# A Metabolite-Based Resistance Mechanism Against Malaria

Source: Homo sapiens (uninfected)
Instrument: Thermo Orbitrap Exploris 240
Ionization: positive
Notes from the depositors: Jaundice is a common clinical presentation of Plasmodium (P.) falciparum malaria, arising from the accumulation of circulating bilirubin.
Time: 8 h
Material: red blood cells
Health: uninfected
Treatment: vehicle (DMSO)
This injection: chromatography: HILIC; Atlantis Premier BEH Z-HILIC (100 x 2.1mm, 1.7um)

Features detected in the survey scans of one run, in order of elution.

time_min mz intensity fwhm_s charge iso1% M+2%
8.08 103.1228 6.9e4 29 - - -
8.10 307.1433 2.5e5 23 1 13 13
8.10 190.9791 5.4e4 28 - - -
8.10 159.1490 5.3e4 32 - - -
8.11 270.0848 9.4e4 7 - - -
8.11 258.8990 7.5e4 25 - - -
8.11 369.2226 5.4e4 29 - - -
8.14 324.0775 2.1e5 8 1 11 -
8.14 277.0891 7.2e4 6 - - -
8.16 260.1061 1.5e5 11 1 19 -
8.16 231.1700 9.4e4 15 - - -
8.16 306.1456 7.5e4 12 - - -
8.16 214.1047 7.1e4 15 - - -
8.16 89.1071 6.0e4 25 - - -
8.16 279.1101 5.5e4 28 - - -
8.17 198.0525 7.6e4 12 - - -
8.19 102.1275 1.5e5 34 - - -
8.19 247.1084 1.1e5 10 - - -
8.19 219.0263 8.8e4 12 - - -
8.19 184.0942 5.7e4 12 - - -
8.19 203.0524 5.6e4 11 - - -
8.22 368.2193 2.5e5 31 - - -
8.22 184.1806 1.8e5 32 - - -
8.22 144.9566 7.0e4 30 - - -
8.23 117.1384 9.5e4 29 - - -
8.23 438.3784 6.2e4 30 - - -
8.25 185.9831 4.6e5 30 1 6 -
8.25 184.9853 3.6e5 30 1 8 42
8.25 214.0838 3.2e5 6 1 7 10
8.25 198.1098 2.4e5 6 1 12 -
8.25 64.0157 2.4e5 22 - - -
8.25 225.1265 6.9e4 30 - - -
8.25 167.0126 6.0e4 31 - - -
8.25 284.2064 5.4e4 22 - - -
8.26 130.1588 4.4e5 32 - - -
8.26 217.1044 9.7e4 17 - - -
8.26 173.0782 6.4e4 14 - - -
8.28 240.1803 5.4e4 21 - - -
8.30 113.1071 4.0e5 39 - - -
8.30 100.1119 1.4e5 32 - - -
8.30 143.1541 9.5e4 31 - - -
8.30 176.1329 7.0e4 9 - - -
8.30 261.1306 6.7e4 14 - - -
8.30 156.1493 6.5e4 32 - - -
8.30 251.1850 6.3e4 31 - - -
8.30 344.2275 6.1e4 33 - - -
8.31 88.0755 3.1e5 32 1 5 -
8.31 239.1487 2.9e5 29 1 11 -
8.31 195.1226 2.6e5 32 1 12 -
8.31 112.8956 2.5e5 4 - - -
8.31 375.3213 2.1e5 3 - - -
8.31 182.1649 1.5e5 32 1 13 -
8.31 168.0687 1.5e5 4 - - -
8.31 114.0912 1.4e5 32 - - -
8.31 96.9216 1.3e5 4 - - -
8.31 228.1956 1.2e5 8 - - -
8.31 90.0911 1.2e5 38 - - -
8.31 172.1330 1.1e5 32 - - -
8.31 300.2013 1.1e5 33 1 19 14
8.31 256.1752 1.0e5 30 1 12 -
8.31 188.1278 1.0e5 32 - - -
8.31 393.3387 1.0e5 3 - - -
8.31 204.1228 9.4e4 32 - - -
8.31 157.1333 8.7e4 32 - - -
8.31 114.8926 8.5e4 4 - - -
8.31 116.1068 7.4e4 32 - - -
8.31 287.0805 6.1e4 31 - - -
8.31 87.0915 5.6e4 30 - - -
8.33 160.0966 2.6e5 10 - - -
8.33 262.1283 2.2e5 6 - - -
8.33 731.9983 9.3e4 6 - - -
8.33 735.9926 8.3e4 7 - - -
8.33 273.1384 8.3e4 13 - - -
8.33 170.1174 8.3e4 31 - - -
8.33 733.9955 8.1e4 7 - - -
8.33 122.0810 6.4e4 5 - - -
8.33 188.0915 6.1e4 7 - - -
8.36 336.0528 9.0e4 6 - - -
8.36 552.0596 7.5e4 6 - - -
8.36 553.0579 7.5e4 5 - - -
8.37 709.0719 5.2e5 6 1 7 -
8.37 717.0600 5.0e5 6 1 5 44
8.37 285.0467 2.5e5 6 - - -
8.37 338.0499 1.9e5 6 - - -
8.37 287.0438 1.7e5 6 - - -
8.37 283.0496 1.5e5 6 - - -
8.37 179.0403 1.5e5 6 - - -
8.37 177.0433 1.4e5 6 - - -
8.37 340.0469 1.4e5 6 - - -
8.37 707.0749 1.2e5 6 - - -
8.37 721.0541 7.1e4 6 - - -
8.37 342.0439 6.4e4 6 - - -
8.37 180.0864 6.1e4 7 - - -
8.37 554.0563 5.4e4 6 - - -
8.37 289.0408 5.4e4 6 - - -
8.39 206.1020 9.0e4 6 - - -
8.40 64.0156 4.1e5 3 - - -
8.40 80.9475 2.2e5 4 - - -
8.42 718.0213 1.7e5 4 - - -
8.42 716.0243 1.4e5 3 - - -
8.42 720.0184 1.4e5 3 - - -
8.42 722.0154 8.6e4 3 - - -
8.42 290.0021 8.1e4 3 - - -
8.42 203.0524 8.0e4 5 - - -
8.42 714.0274 7.3e4 3 - - -
8.42 343.0052 5.8e4 3 - - -
8.44 90.9763 5.0e5 4 - - -
8.45 316.7760 5.1e5 4 - - -
8.45 312.7819 4.9e5 4 - - -
8.45 138.9063 4.0e5 5 - - -
8.45 430.6960 3.7e5 3 - - -
8.45 256.8204 3.2e5 4 - - -
8.45 254.8234 2.4e5 4 - - -
8.45 200.8589 2.4e5 5 - - -
8.45 372.7375 1.9e5 4 - - -
8.45 318.7730 1.7e5 4 - - -
8.45 374.7345 1.6e5 4 - - -
8.45 258.8175 1.5e5 4 - - -
8.45 65.0189 1.5e5 5 - - -
8.45 273.1669 9.8e4 24 - - -
8.45 96.9216 9.0e4 6 - - -
8.47 261.1305 5.1e5 16 - - -
8.47 322.8106 4.5e5 4 - - -
8.47 432.6930 4.1e5 3 - - -
8.47 326.8048 2.5e5 4 - - -
8.47 140.9033 2.3e5 5 - - -
8.47 490.6516 2.0e5 3 - - -
8.47 434.6901 1.8e5 3 - - -
8.47 428.6990 1.7e5 3 - - -
8.47 264.8521 1.3e5 4 - - -
8.47 121.9742 1.3e5 5 - - -
8.47 355.2815 7.8e4 5 - - -
8.47 64.0140 7.2e4 7 - - -
8.48 334.8365 5.0e5 4 - - -
8.48 468.8141 4.8e5 5 - - -
8.48 332.8394 4.7e5 4 - - -
8.48 276.8779 4.4e5 5 - - -
8.48 536.8013 4.3e5 4 - - -
8.48 392.7951 3.9e5 4 - - -
8.48 460.7823 3.8e5 4 - - -
8.48 390.7980 3.1e5 4 - - -
8.48 596.7569 2.6e5 3 - - -
8.48 458.7854 2.4e5 4 - - -
8.48 404.8209 2.1e5 4 - - -
8.48 150.9321 2.1e5 5 - - -
8.48 336.8335 2.0e5 4 - - -
8.48 210.8877 2.0e5 5 - - -
8.48 266.8492 1.7e5 4 - - -
8.48 472.8080 1.6e5 3 - - -
8.48 664.7439 1.3e5 3 - - -
8.48 462.7793 1.3e5 4 - - -
8.48 140.0680 9.9e4 4 - - -
8.48 278.8751 9.0e4 6 - - -
8.48 299.1824 8.9e4 25 - - -
8.48 331.2087 7.9e4 19 - - -
8.48 399.3073 7.6e4 12 - - -
8.48 389.2503 6.9e4 13 - - -
8.48 82.0262 6.6e4 10 - - -
8.48 309.0623 6.1e4 6 - - -
8.48 385.2919 6.1e4 14 - - -
8.50 682.8046 4.7e5 6 - - -
8.50 538.7982 3.6e5 4 - - -
8.50 616.8141 3.5e5 6 - - -
8.50 604.7886 3.1e5 4 - - -
8.50 606.7854 3.0e5 4 - - -
8.50 226.9428 3.0e5 5 - - -
8.50 684.8015 2.9e5 6 - - -
8.50 674.7727 2.7e5 4 - - -
8.50 672.7759 2.1e5 4 - - -
8.50 414.8497 1.6e5 5 - - -
8.50 740.7632 1.5e5 4 - - -
8.50 346.8624 1.4e5 5 - - -
8.50 742.7598 1.4e5 6 - - -
8.50 808.7501 1.4e5 5 - - -
8.50 482.8366 1.3e5 4 - - -
8.50 550.8241 1.1e5 4 - - -
8.50 820.7762 1.0e5 6 - - -
8.50 158.9671 8.4e4 7 - - -
8.50 618.8122 6.2e4 4 - - -
8.50 158.9589 6.0e4 7 - - -
8.51 750.7919 2.8e5 5 - - -
8.51 105.0421 2.5e5 9 - - -
8.51 132.0030 1.9e5 7 - - -
8.51 818.7793 1.7e5 5 - - -
8.51 752.7886 1.7e5 5 - - -
8.51 341.2657 7.5e4 13 - - -
8.51 262.1338 6.6e4 7 - - -
8.53 760.8206 5.3e5 7 1 10 38
8.53 828.8079 3.5e5 7 1 27 24
8.53 896.7953 1.6e5 6 - - -
8.53 135.0027 8.0e4 6 - - -
8.53 268.1038 7.7e4 171 - - -
8.53 429.3180 7.5e4 13 - - -
8.53 270.9773 5.7e4 6 - - -
8.53 858.7855 5.6e4 5 - - -
8.53 267.9777 5.5e4 4 - - -
8.54 838.8365 4.0e5 7 1 12 -
8.54 90.9784 1.8e5 8 - - -
8.54 833.8219 1.2e5 5 - - -
8.54 62.9879 1.0e5 6 - - -
8.54 65.0127 8.0e4 8 - - -
8.54 799.8285 7.8e4 7 - - -
8.54 306.8943 7.6e4 16 - - -
8.54 310.9124 7.5e4 17 - - -
8.54 90.9804 6.9e4 6 - - -
8.54 731.8410 6.2e4 6 - - -
8.54 794.8140 5.9e4 6 1 77 -
8.54 129.1384 5.9e4 14 - - -
8.56 305.1566 1.7e5 15 - - -
8.56 872.8298 1.1e5 4 - - -
8.56 443.3336 7.3e4 12 - - -
8.56 804.8427 6.3e4 5 - - -
8.56 736.8560 5.3e4 6 - - -
8.57 352.2454 1.0e5 12 - - -
8.57 307.8921 8.8e4 18 - - -
8.57 146.0810 8.5e4 108 - - -
8.57 867.8155 8.3e4 6 1 48 -
8.57 349.1827 6.8e4 12 - - -
8.59 242.9251 2.5e5 20 - - -
8.61 217.1043 4.8e5 19 1 13 -
8.61 144.1016 2.4e5 3 - - -
8.61 215.1251 8.4e4 17 - - -
8.61 349.8915 6.7e4 19 - - -
8.61 195.1101 6.2e4 14 - - -
8.62 250.0408 3.9e5 7 1 8 34
8.62 173.0782 3.3e5 11 1 8 -
8.62 182.0898 8.3e4 9 - - -
8.62 139.0476 7.5e4 9 - - -
8.64 103.1228 8.0e4 23 - - -
8.64 514.8743 6.3e4 13 - - -
8.65 144.1017 4.7e5 6 1 6 -
8.65 378.8998 1.1e5 17 - - -
8.65 446.8870 9.6e4 14 - - -
8.67 115.1228 4.2e5 7 - - -
8.67 118.0861 3.3e5 7 - - -
8.67 241.1544 1.4e5 27 1 15 -
8.67 117.1385 1.0e5 65 - - -
8.67 190.1257 7.2e4 27 - - -
8.68 194.1173 5.0e5 25 - - -
8.68 113.1071 4.3e5 46 - - -
8.68 368.8709 5.4e4 13 - - -
8.71 232.8963 9.8e4 15 - - -
8.71 231.1700 8.8e4 7 - - -
8.73 305.1478 3.3e5 11 1 12 40
8.73 368.2192 9.9e4 16 - - -
8.73 69.0446 7.8e4 67 - - -
8.75 143.1541 1.2e5 61 - - -
8.75 261.1442 7.1e4 7 - - -
8.76 130.1589 4.3e5 36 1 11 -
8.76 184.1805 2.5e5 17 - - -
8.76 186.9807 1.3e5 15 - - -
8.78 189.0521 6.0e4 19 - - -
8.79 245.1064 1.9e5 12 - - -
8.81 90.0912 1.2e5 65 - - -
8.82 72.0807 2.8e5 69 - - -
8.84 88.0755 2.4e5 22 - - -
8.84 176.0291 9.9e4 12 - - -
8.85 118.0861 4.9e5 11 - - -
8.85 115.1228 4.4e5 11 - - -
8.85 274.0853 1.1e5 10 - - -
8.87 184.9853 3.6e5 18 - - -
8.87 184.0900 5.6e4 13 - - -
8.89 312.0151 6.1e4 10 - - -
8.89 278.1230 6.1e4 15 - - -
8.90 128.0704 8.6e4 117 - - -
8.92 90.0547 5.7e5 6 - - -
8.92 616.1757 1.0e5 60 - - -
8.92 160.0966 6.2e4 44 - - -
8.93 133.0686 1.4e5 9 - - -
8.93 244.0278 9.0e4 15 - - -
8.93 424.3628 7.8e4 58 - - -
8.93 86.0598 7.4e4 12 - - -
8.93 344.2275 7.1e4 62 - - -
8.93 192.1228 7.0e4 58 - - -
8.93 260.1488 6.5e4 8 - - -
8.95 509.2468 2.7e5 14 - - -
8.95 132.1013 2.4e5 5 - - -
8.95 190.1296 7.7e4 15 - - -
8.95 227.1387 7.0e4 7 - - -
8.96 132.0700 1.3e5 9 - - -
8.96 408.3679 5.7e4 58 - - -
8.96 260.0017 5.3e4 15 - - -
8.98 129.1021 1.4e5 40 - - -
8.98 329.0915 1.0e5 14 - - -
8.98 234.9995 5.7e4 12 - - -
8.98 570.2513 5.6e4 11 - - -
8.99 184.9852 3.5e5 10 - - -
8.99 64.0156 3.3e5 7 - - -
8.99 249.1554 1.2e5 15 - - -
8.99 406.1313 1.2e5 8 - - -
8.99 277.1044 1.1e5 44 - - -
8.99 422.1053 7.9e4 10 - - -
8.99 345.0655 6.1e4 12 - - -
9.01 384.1495 9.4e4 7 - - -
9.01 460.1609 7.2e4 13 - - -
9.01 473.1144 6.8e4 7 - - -
9.01 171.0294 5.4e4 14 - - -
9.02 136.0479 5.3e5 14 1 6 -
9.02 307.1097 4.1e5 13 - - -
9.02 192.0143 2.7e5 14 - - -
9.02 152.0218 2.2e5 14 - - -
9.02 700.3173 1.5e5 10 1 20 -
9.02 558.2571 7.9e4 8 - - -
9.02 286.1248 7.1e4 10 - - -
9.02 516.1220 6.2e4 10 - - -
9.02 298.9806 6.1e4 12 - - -
9.02 388.2537 5.4e4 64 - - -
9.02 260.1714 5.3e4 12 - - -
9.02 831.3861 5.3e4 5 - - -
9.04 438.1789 4.6e5 12 1 13 -
9.04 678.3354 3.3e5 8 1 22 -
9.04 432.1709 3.3e5 10 1 14 -
9.04 525.2843 2.2e5 6 1 21 -
9.04 569.2481 2.2e5 11 - - -
9.04 264.1429 1.7e5 9 - - -
9.04 582.2019 1.3e5 6 - - -
9.04 454.1530 1.1e5 12 - - -
9.04 809.4049 1.1e5 6 - - -
9.04 612.8006 1.0e5 7 2 44 -
9.04 604.1840 9.1e4 6 - - -
9.04 301.1016 7.6e4 11 - - -
9.04 451.1324 6.1e4 9 - - -
9.04 623.7917 5.4e4 6 - - -
9.05 323.0836 1.5e5 11 - - -
9.05 342.0451 1.1e5 10 - - -
9.05 144.9566 9.6e4 58 - - -
9.05 233.0783 8.7e4 54 - - -
9.05 563.2406 7.6e4 8 - - -
9.05 256.9814 5.5e4 10 - - -
9.07 132.0811 2.3e5 7 - - -
9.09 88.0755 2.6e5 12 - - -
9.09 94.0619 2.1e5 11 - - -
9.09 378.1776 8.5e4 16 - - -
9.10 120.0653 2.1e5 4 - - -
9.12 185.9831 4.6e5 71 - - -
9.12 194.1173 4.0e5 9 - - -
9.12 256.1752 1.2e5 61 1 15 -
9.13 126.0218 4.9e5 4 - - -
9.15 115.1228 4.5e5 31 - - -
9.15 102.1275 2.2e5 61 - - -
9.15 300.2013 1.2e5 64 - - -
9.15 204.1228 5.4e4 51 - - -
9.15 170.1173 5.3e4 60 - - -
9.16 118.0861 4.2e5 19 - - -
9.18 172.1330 9.0e4 63 - - -
9.19 316.9820 6.0e4 8 - - -
9.21 169.9856 2.8e5 9 - - -
9.21 185.9595 1.5e5 9 - - -
9.21 295.0001 5.3e4 7 - - -
9.22 263.0823 5.2e5 12 1 9 6
9.22 247.1084 3.0e5 11 1 8 5
9.22 162.1122 2.3e5 49 1 9 -
9.22 102.0548 9.7e4 10 - - -
9.22 148.0037 7.5e4 8 - - -
9.22 180.0031 7.3e4 13 - - -
9.24 129.0657 3.7e5 10 1 6 -
9.24 124.0788 2.9e5 9 - - -
9.24 164.0292 1.2e5 12 - - -
9.24 173.0782 8.9e4 32 - - -
9.25 132.1017 3.2e5 32 - - -
9.29 210.1962 9.4e4 65 - - -
9.29 159.1490 6.7e4 62 - - -
9.30 184.1806 2.6e5 14 - - -
9.32 130.1589 4.1e5 19 - - -
9.32 195.1226 2.6e5 83 - - -
9.32 144.1381 7.5e4 64 - - -
9.33 114.0912 1.4e5 67 1 9 -
9.35 118.0861 4.2e5 12 - - -
9.35 438.3784 7.0e4 60 - - -
9.35 145.1697 5.5e4 62 - - -
9.36 184.9853 3.8e5 30 - - -
9.36 64.0157 2.9e5 27 - - -
9.38 157.1333 1.0e5 62 - - -
9.38 242.9252 6.8e4 17 - - -
9.39 184.1806 2.6e5 19 - - -
9.39 375.3213 8.9e4 31 - - -
9.39 228.1955 7.4e4 37 - - -
9.41 305.1479 7.8e4 18 - - -
9.42 380.3366 5.4e4 61 - - -
9.44 113.1072 4.3e5 8 - - -
9.44 240.1804 1.2e5 34 - - -
9.44 226.9513 7.8e4 18 - - -
9.46 115.1228 4.5e5 12 - - -
9.47 75.0933 5.7e4 36 - - -
9.49 116.1068 1.1e5 60 - - -
9.49 156.1493 9.2e4 36 - - -
9.49 90.9765 8.4e4 8 - - -
9.49 374.3010 5.6e4 29 - - -
9.50 194.1173 4.1e5 17 - - -
9.50 113.1072 4.0e5 6 - - -
9.50 118.1225 6.9e4 41 - - -
9.50 279.0930 6.1e4 9 - - -
9.53 74.0977 9.2e4 11 - - -
9.55 284.2064 1.1e5 56 - - -
9.55 125.9861 5.4e4 52 - - -
9.56 130.1589 4.2e5 7 - - -
9.56 247.1084 1.7e5 4 - - -
9.56 558.3643 6.8e4 10 - - -
9.58 88.0755 2.4e5 26 - - -
9.58 368.2194 1.2e5 4 1 18 -
